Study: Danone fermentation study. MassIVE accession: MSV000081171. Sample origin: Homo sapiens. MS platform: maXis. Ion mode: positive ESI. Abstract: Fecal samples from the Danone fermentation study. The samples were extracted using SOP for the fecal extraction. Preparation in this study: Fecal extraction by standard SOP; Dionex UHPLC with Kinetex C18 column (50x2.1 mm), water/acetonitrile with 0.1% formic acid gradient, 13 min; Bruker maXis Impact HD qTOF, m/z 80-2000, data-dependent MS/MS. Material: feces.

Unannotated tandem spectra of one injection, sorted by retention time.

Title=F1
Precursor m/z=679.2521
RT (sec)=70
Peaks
97.033,3
211.002,3
269.142,3
288.031,3
337.045,5
337.104,62
338.112,19
365.135,100
365.189,3
366.094,3
366.138,47
367.137,4
520.941,4

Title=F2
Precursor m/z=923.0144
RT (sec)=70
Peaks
245.935,5
247.933,23
250.914,7
321.930,12
431.952,6
433.946,7
453.953,7
545.963,6
565.965,17
677.976,27
678.977,12
789.990,54
790.993,8
923.014,100

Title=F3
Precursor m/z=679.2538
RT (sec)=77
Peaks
149.062,4
337.106,42
365.135,100
366.138,25

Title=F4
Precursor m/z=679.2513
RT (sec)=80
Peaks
337.106,56
338.109,9
339.117,4
365.065,3
365.137,100
366.140,25
511.831,4
519.095,4
556.049,5

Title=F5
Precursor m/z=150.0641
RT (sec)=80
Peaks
104.008,7
105.032,100
106.038,13
107.933,6
116.967,8
136.039,7
147.055,5
150.065,28

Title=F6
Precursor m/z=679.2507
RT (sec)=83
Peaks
237.028,3
337.105,54
338.110,20
364.989,4
365.136,100
366.146,32
408.051,3
409.041,3
578.542,4
623.308,3

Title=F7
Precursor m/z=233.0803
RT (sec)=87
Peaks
105.033,15
106.038,5
120.082,8
162.079,10
163.075,7
171.000,7
179.073,4
183.997,7
186.037,8
209.073,20
210.070,8
210.933,5
215.136,6
233.080,100

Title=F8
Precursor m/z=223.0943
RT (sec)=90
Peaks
84.960,6
135.045,5
159.970,6
166.994,7
176.060,8
189.043,8
189.095,8
198.893,18
207.147,10
218.075,9
223.096,100

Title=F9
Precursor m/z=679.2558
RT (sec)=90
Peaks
243.094,5
244.106,3
285.280,4
328.974,3
337.106,32
338.105,19
344.094,3
365.135,100
366.139,22
468.150,3
472.060,3
488.149,4
499.172,3

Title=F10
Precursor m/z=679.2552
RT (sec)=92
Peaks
139.042,3
243.100,4
337.107,57
338.110,8
348.020,4
365.137,100
366.138,23
367.145,4
393.042,4
393.988,4
407.007,4
487.588,4
496.852,3
599.962,3

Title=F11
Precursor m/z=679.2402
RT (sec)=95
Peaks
337.108,48
338.110,10
365.133,100
366.140,22
534.026,3
662.068,3

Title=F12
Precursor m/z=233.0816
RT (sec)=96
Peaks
105.033,17
132.024,6
160.985,4
163.008,4
186.959,5
204.944,4
211.043,8
215.022,11
216.023,4
226.040,6
233.078,100

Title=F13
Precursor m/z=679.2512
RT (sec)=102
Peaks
337.105,59
338.108,12
339.064,4
365.136,100
366.141,17
367.136,3
485.098,3
499.722,3
508.149,4
524.049,3

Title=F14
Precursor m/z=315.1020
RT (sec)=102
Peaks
105.033,11
149.061,100
150.064,12

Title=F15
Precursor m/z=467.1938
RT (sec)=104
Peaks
120.048,9
139.035,6
166.121,10
167.038,6
190.087,6
258.139,6
275.029,8
284.136,6
304.134,7
365.154,8
390.092,9
449.184,6
465.133,6
467.193,100

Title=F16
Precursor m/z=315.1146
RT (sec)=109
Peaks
105.032,12
149.060,100
150.064,14

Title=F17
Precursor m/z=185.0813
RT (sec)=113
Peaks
100.990,8
117.980,10
129.994,7
143.952,10
145.927,8
153.060,7
154.058,20
155.072,8
158.000,11
158.979,10
160.976,15
164.078,10
169.091,10
185.083,100

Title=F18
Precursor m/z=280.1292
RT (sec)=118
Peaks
91.054,9
96.045,8
101.022,9
152.067,8
153.071,9
165.067,10
167.077,8
189.053,10
203.169,13
236.138,8
258.932,11
265.147,8
268.069,15
280.128,100

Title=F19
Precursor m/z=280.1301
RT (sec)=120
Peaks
149.070,16
155.091,18
165.066,39
185.079,25
187.042,13
187.075,10
202.014,14
206.958,11
213.009,18
259.028,11
259.073,23
268.079,12
277.080,21
280.130,100

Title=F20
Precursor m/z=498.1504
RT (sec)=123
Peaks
115.037,9
133.050,13
153.056,30
179.033,7
185.081,100
186.085,12
209.082,11
227.091,16
259.071,9
281.099,17
299.109,7
317.125,10
351.105,8
498.148,32

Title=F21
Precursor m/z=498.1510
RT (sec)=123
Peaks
115.041,12
133.049,16
153.055,16
154.062,14
167.069,11
170.057,10
185.081,100
197.079,11
209.082,14
227.093,16
299.115,12
317.113,10
347.134,15
498.151,60

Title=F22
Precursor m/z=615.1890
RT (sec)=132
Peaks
301.073,14
337.105,100
338.106,21
339.111,6

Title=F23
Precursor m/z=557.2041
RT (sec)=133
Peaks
191.073,6
207.136,7
241.150,15
279.120,100
280.129,33
281.132,15
283.121,10
283.150,7
301.075,52
302.074,9
303.080,7
337.100,12
367.088,6
555.106,7

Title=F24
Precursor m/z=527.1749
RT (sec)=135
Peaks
175.125,12
211.054,9
233.093,12
237.055,13
252.058,10
258.124,10
315.259,11
329.074,16
337.106,20
363.235,11
370.144,10
383.133,14
465.178,18
527.175,100

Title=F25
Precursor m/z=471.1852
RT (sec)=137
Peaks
113.016,3
155.076,3
165.052,4
173.079,3
184.076,4
196.998,4
209.024,3
233.766,3
234.083,11
270.283,3
275.124,4
468.294,4
469.157,10
471.183,100

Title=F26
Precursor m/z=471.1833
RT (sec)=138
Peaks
208.024,5
219.067,5
234.090,11
243.084,4
269.076,5
277.101,4
283.136,6
298.094,5
325.046,6
337.107,9
393.107,5
437.512,5
469.177,7
471.187,100

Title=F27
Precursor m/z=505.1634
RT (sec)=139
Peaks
160.081,11
205.042,12
249.109,9
257.919,12
266.035,12
337.106,12
341.751,10
347.118,13
353.178,11
361.122,11
389.102,9
409.123,11
423.076,9
505.167,100

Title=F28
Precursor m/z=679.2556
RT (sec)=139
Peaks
309.064,3
337.106,37
338.112,8
365.137,100
366.140,19
367.138,4
577.090,3

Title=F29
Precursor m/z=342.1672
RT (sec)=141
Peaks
99.887,4
99.987,4
105.033,19
106.037,5
113.031,5
163.075,100
164.079,6
181.048,11
192.098,5
225.094,5
267.070,6
282.041,5
297.107,5
340.113,6

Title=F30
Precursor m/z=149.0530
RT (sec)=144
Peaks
93.060,8
94.065,5
105.032,100
106.037,19
107.047,9
121.064,54
146.999,5

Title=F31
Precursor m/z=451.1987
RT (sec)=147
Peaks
119.049,38
137.100,43
147.093,43
179.079,41
205.080,40
236.111,59
240.084,42
269.086,45
301.108,47
319.069,39
319.112,40
347.151,100
387.171,43
421.192,52

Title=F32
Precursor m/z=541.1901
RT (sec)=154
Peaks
133.050,4
152.121,5
209.095,4
229.098,5
285.018,5
325.178,4
397.150,6
479.197,5
481.170,10
507.502,5
510.495,5
523.278,6
539.243,5
541.191,100

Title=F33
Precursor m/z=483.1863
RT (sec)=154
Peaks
97.028,21
103.042,22
145.056,12
175.080,24
205.088,23
206.082,12
207.100,31
208.104,15
219.106,20
249.113,17
261.116,11
303.143,21
481.199,24
481.262,100

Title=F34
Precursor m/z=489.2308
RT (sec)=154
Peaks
127.055,10
149.069,9
151.113,10
173.085,11
211.073,16
237.160,9
277.129,9
279.023,10
280.084,9
336.098,10
473.244,9
474.264,11
480.855,12
489.229,100

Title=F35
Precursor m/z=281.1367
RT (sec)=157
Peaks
133.029,5
139.036,11
161.051,4
165.092,15
177.058,7
180.077,5
188.041,4
203.068,5
222.079,4
251.124,6
252.131,9
256.067,4
263.243,8
281.136,100

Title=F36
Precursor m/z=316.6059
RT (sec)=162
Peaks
105.034,7
149.060,100
150.063,13
167.068,4
249.116,4
305.096,11
314.104,4

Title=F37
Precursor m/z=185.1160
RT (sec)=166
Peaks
113.026,7
121.101,9
138.090,5
139.111,4
144.066,7
145.014,10
149.090,5
160.969,5
181.010,4
185.115,100

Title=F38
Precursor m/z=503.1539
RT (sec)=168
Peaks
91.054,11
181.051,26
195.065,9
199.060,10
254.117,9
267.164,15
268.128,12
338.036,10
343.075,10
361.122,10
371.091,10
393.120,9
483.151,9
503.155,100

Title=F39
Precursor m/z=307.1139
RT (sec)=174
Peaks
105.035,22
121.030,16
140.986,14
176.034,29
185.037,16
219.014,14
225.088,14
237.025,21
243.072,100
251.145,17
252.086,25
285.118,14
305.105,15
305.137,34

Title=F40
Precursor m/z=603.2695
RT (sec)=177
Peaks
167.071,4
181.048,7
183.069,3
209.051,12
227.060,13
245.071,39
263.080,40
264.082,5
281.092,3
415.164,100
416.164,24
417.165,3
433.176,11

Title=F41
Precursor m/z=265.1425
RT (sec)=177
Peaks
79.055,5
119.049,6
124.126,5
145.049,5
168.036,7
171.103,9
205.083,9
209.042,5
209.118,13
218.061,5
238.801,5
245.074,5
256.046,5
265.143,100

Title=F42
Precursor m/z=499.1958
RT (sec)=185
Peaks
107.047,7
145.059,9
160.001,8
227.109,8
267.094,8
283.149,11
301.165,7
317.173,11
327.082,10
346.163,8
347.702,8
496.679,10
497.149,8
499.193,100

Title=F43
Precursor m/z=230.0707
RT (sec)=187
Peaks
77.038,4
105.033,67
106.036,7
149.061,17
150.063,25
160.991,6
163.027,5
179.003,11
181.037,4
197.013,25
207.054,5
215.023,32
225.066,10
230.071,100

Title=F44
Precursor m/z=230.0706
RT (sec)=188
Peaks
105.034,59
106.037,3
145.018,4
149.059,16
150.062,20
151.069,3
160.990,4
163.024,3
179.002,14
197.013,26
207.055,13
215.024,42
225.066,7
230.071,100

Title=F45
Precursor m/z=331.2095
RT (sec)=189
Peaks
105.036,10
149.060,100
150.063,12
247.082,5
329.199,5
331.210,78

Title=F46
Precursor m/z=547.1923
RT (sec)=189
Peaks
233.080,11
337.106,100
338.110,19
339.110,4

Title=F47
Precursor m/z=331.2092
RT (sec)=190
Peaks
149.060,95
150.063,6
151.073,4
159.032,3
204.059,3
218.106,4
230.074,4
271.065,4
297.207,5
329.202,5
331.209,100

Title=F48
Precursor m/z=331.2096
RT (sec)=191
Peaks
105.035,13
149.059,100
150.064,8
188.150,3
225.120,3
243.118,3
244.036,3
302.105,5
329.205,6
331.210,69

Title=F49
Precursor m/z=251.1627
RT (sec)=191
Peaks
152.045,4
162.070,4
175.112,4
176.054,3
177.006,3
207.182,4
209.083,3
209.110,4
211.078,3
224.085,4
235.136,9
241.035,3
247.087,11
251.161,100

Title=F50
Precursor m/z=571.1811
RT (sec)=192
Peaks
140.051,4
181.050,100
182.054,14
183.082,4
199.062,10
200.065,4
229.087,27
233.077,4
251.160,4
267.107,4
325.091,8
343.101,17
365.138,38
568.219,6

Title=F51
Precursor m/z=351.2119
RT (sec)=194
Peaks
149.060,5
167.037,8
195.049,6
198.050,7
210.097,6
222.055,6
235.096,17
265.995,7
278.051,5
293.149,5
314.027,6
326.099,6
349.164,9
351.217,100

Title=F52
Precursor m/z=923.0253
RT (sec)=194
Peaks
229.921,12
247.934,42
256.968,10
299.928,18
319.932,10
321.932,27
431.949,12
433.944,14
453.950,14
565.961,35
677.975,64
678.978,17
789.987,100
790.977,10

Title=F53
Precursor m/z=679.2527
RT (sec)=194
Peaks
174.929,5
251.120,5
307.030,4
337.106,29
337.155,5
337.194,8
338.108,12
339.405,3
365.065,4
365.138,100
366.134,13
367.205,5
424.167,3
671.318,3

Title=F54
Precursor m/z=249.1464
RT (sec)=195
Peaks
109.066,7
139.048,8
159.084,6
175.190,6
176.102,7
191.102,6
203.057,11
203.078,12
211.077,7
215.029,11
224.005,8
227.003,7
243.005,8
249.149,100

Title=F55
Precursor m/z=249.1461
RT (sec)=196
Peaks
81.071,6
105.036,6
115.075,8
135.118,6
151.009,7
153.030,7
159.056,10
163.028,9
179.004,10
209.070,12
219.057,6
229.070,7
240.116,7
249.149,100

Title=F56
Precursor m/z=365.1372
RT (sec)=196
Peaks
128.072,2
187.107,2
207.057,2
215.025,4
229.052,3
255.070,3
261.122,2
277.127,2
285.073,2
307.151,2
328.268,2
363.175,2
363.216,3
365.136,100

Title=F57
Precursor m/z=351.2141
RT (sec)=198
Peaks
95.031,8
105.034,10
121.028,6
191.061,12
201.087,6
225.024,8
231.016,7
235.092,29
238.111,7
269.075,8
333.218,7
349.131,8
349.196,22
351.211,100

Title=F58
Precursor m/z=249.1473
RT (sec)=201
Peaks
97.058,8
99.045,9
99.077,9
109.105,8
130.063,10
141.067,7
149.059,7
179.091,11
209.114,8
226.052,7
228.026,7
236.938,7
245.024,8
249.146,100

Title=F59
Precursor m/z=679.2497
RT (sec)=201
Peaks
181.048,14
182.050,4
335.188,6
337.108,40
338.105,16
363.209,5
365.137,100
366.136,14
367.138,6
367.216,5
406.143,5
477.150,6
561.133,4
648.409,5

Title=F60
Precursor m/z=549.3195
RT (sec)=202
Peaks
81.071,5
127.077,5
133.088,8
177.110,8
188.110,7
199.129,7
233.076,20
233.114,7
234.117,6
337.107,100
338.112,28
341.121,6
516.314,6
546.955,6

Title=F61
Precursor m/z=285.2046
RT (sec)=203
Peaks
84.961,59
85.064,47
101.061,55
105.038,61
136.936,50
147.120,61
165.134,55
191.111,47
209.074,78
251.153,48
262.101,48
267.163,100
269.159,59
271.059,72

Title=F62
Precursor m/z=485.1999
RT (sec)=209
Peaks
113.039,6
152.116,7
176.100,7
187.084,7
191.099,6
232.029,6
233.078,8
317.080,12
318.080,8
340.202,6
460.651,7
482.140,11
483.241,10
485.200,100

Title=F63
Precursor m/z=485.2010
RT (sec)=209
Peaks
160.991,9
173.077,11
181.047,8
252.083,8
317.085,26
317.122,12
318.083,20
325.186,8
332.120,10
343.137,10
441.147,16
451.189,9
471.893,13
485.198,100

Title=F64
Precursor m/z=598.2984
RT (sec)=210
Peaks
184.073,100
215.027,12
283.077,14
287.166,13
337.104,17
344.171,18
345.176,52
346.181,24
470.265,53
471.267,17
487.172,11
595.339,73
596.349,37
598.296,38

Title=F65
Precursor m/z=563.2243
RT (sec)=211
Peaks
121.065,3
137.055,3
249.109,13
249.141,6
250.107,5
251.121,3
255.125,4
335.174,6
337.105,100
338.111,12
339.058,3
339.121,4
470.128,3

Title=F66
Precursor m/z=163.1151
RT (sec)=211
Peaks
101.095,27
105.021,50
105.034,100
137.057,30
160.076,39
163.113,29

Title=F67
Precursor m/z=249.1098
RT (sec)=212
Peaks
81.075,5
93.072,4
111.039,4
141.127,3
144.001,5
150.058,5
161.094,8
185.932,3
197.008,4
214.096,4
226.101,5
239.131,5
241.107,4
249.111,100

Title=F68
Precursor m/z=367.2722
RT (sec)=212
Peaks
117.074,4
117.091,3
191.087,3
215.023,7
349.217,4
365.136,100
365.186,11

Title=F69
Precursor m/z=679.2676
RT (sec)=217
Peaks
289.975,3
334.815,4
335.182,9
337.108,41
338.115,11
365.137,100
366.062,3
366.141,23
367.140,3
373.083,3
481.095,4

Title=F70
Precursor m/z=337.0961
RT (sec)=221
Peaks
138.167,4
154.944,4
237.098,4
258.115,3
263.082,4
280.043,3
335.184,100

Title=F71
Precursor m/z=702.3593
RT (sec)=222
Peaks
137.060,12
337.097,11
365.132,24
381.149,10
410.190,15
411.212,17
412.211,11
423.176,11
452.185,26
453.199,12
455.147,12
577.275,51
578.273,20
702.363,100

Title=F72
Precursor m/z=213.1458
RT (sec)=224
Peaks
105.030,9
108.088,8
109.071,10
122.022,9
133.103,21
135.117,13
136.122,16
141.092,16
158.099,16
176.149,11
195.133,15
202.105,15
209.093,11
213.148,100

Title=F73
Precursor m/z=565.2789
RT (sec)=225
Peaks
177.111,4
184.992,3
249.147,12
251.159,12
267.176,3
335.184,8
336.184,3
337.107,100
338.110,17
340.952,4
388.130,3
427.105,3
563.322,4
563.360,5

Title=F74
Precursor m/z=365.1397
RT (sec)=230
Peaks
163.077,3
177.126,2
181.037,2
211.147,2
217.043,2
243.096,3
264.019,2
267.157,2
271.112,2
327.078,2
345.146,2
363.121,2
363.210,4
365.136,100

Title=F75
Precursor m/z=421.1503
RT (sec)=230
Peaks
149.136,11
155.113,12
165.054,12
169.104,11
195.058,9
247.128,10
264.131,10
298.119,11
305.117,10
323.198,9
326.104,12
387.191,10
419.242,35
421.147,100

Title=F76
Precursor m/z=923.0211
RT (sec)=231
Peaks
236.960,7
247.932,18
319.936,10
321.927,17
339.938,7
433.947,8
451.951,7
453.949,11
565.959,19
677.977,45
678.967,7
789.992,65
790.993,7
923.014,100

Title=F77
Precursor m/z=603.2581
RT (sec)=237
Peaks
261.111,34
262.115,5
365.137,100
366.141,16
367.133,3

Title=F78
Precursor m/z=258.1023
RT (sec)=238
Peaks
105.035,25
117.091,15
160.993,15
163.076,39
164.081,31
179.002,12
191.063,8
197.012,41
197.085,23
215.024,59
216.030,15
239.126,11
240.136,19
258.104,100

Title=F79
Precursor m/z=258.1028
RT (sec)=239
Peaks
105.035,27
106.030,27
118.095,20
134.176,23
163.075,53
164.079,47
173.045,20
178.995,23
197.013,59
197.078,30
198.015,20
206.092,82
215.021,51
258.102,100

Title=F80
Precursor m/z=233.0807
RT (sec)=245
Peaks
105.035,9
146.063,7
160.991,5
171.042,6
179.000,5
189.041,7
189.085,6
199.070,6
203.113,4
209.070,4
210.092,6
212.060,6
215.028,10
233.080,100

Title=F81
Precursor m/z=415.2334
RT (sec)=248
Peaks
125.098,11
131.056,3
149.060,10
189.113,15
227.128,12
259.093,3
261.109,10
262.084,4
335.118,3
350.165,5
375.931,4
408.182,4
409.077,3
415.235,100

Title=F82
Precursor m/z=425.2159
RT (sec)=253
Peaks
137.057,9
152.110,8
159.098,13
189.039,8
230.153,8
241.130,9
273.118,16
293.111,9
304.059,8
320.155,9
353.156,8
393.224,9
423.257,20
425.216,100

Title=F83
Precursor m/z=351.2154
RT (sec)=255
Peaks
181.050,5
190.949,6
195.121,11
196.049,7
211.129,8
234.041,6
247.067,7
259.246,5
270.297,6
294.150,6
298.004,6
334.237,6
349.199,14
351.212,100

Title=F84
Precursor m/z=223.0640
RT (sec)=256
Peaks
129.056,16
149.022,20
176.030,15
184.091,20
197.014,17
203.055,17
204.006,19
207.035,20
207.109,16
208.037,18
209.013,22
211.112,18
218.069,21
223.065,100

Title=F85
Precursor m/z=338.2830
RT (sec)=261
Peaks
122.080,3
142.087,3
154.141,3
155.083,3
166.137,4
181.042,4
226.156,23
235.125,3
238.109,3
281.783,3
285.109,3
302.167,3
320.155,4
338.281,100

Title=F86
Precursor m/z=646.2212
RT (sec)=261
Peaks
149.058,17
191.090,7
207.257,6
247.094,7
301.181,7
320.976,7
332.202,7
332.815,6
335.222,10
336.228,7
337.106,100
338.102,14
454.266,7
547.207,9

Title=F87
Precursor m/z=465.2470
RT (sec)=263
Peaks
123.118,17
153.024,10
257.114,14
270.043,10
305.135,16
339.164,10
421.309,15
423.251,12
431.992,12
444.285,13
461.059,10
463.187,12
463.275,23
465.244,100

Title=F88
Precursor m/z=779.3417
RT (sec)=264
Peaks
149.064,8
163.115,9
259.004,9
333.207,14
337.107,100
338.109,23
339.096,10
390.074,10
408.248,11
453.051,9
504.105,9
572.174,10
612.931,9
717.118,12

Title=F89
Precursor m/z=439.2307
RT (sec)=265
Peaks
105.042,9
109.074,10
170.070,9
192.186,10
206.140,9
221.100,10
262.139,17
277.184,12
302.181,13
311.177,15
419.261,10
425.241,15
437.266,12
439.227,100

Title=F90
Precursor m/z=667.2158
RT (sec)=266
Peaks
337.107,44
338.112,10
353.099,100
354.105,19

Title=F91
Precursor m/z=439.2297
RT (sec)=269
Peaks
107.084,7
163.111,8
191.094,6
197.113,8
205.195,7
235.111,6
337.113,6
339.223,7
399.077,9
416.027,7
416.081,7
422.015,6
437.259,19
439.232,100
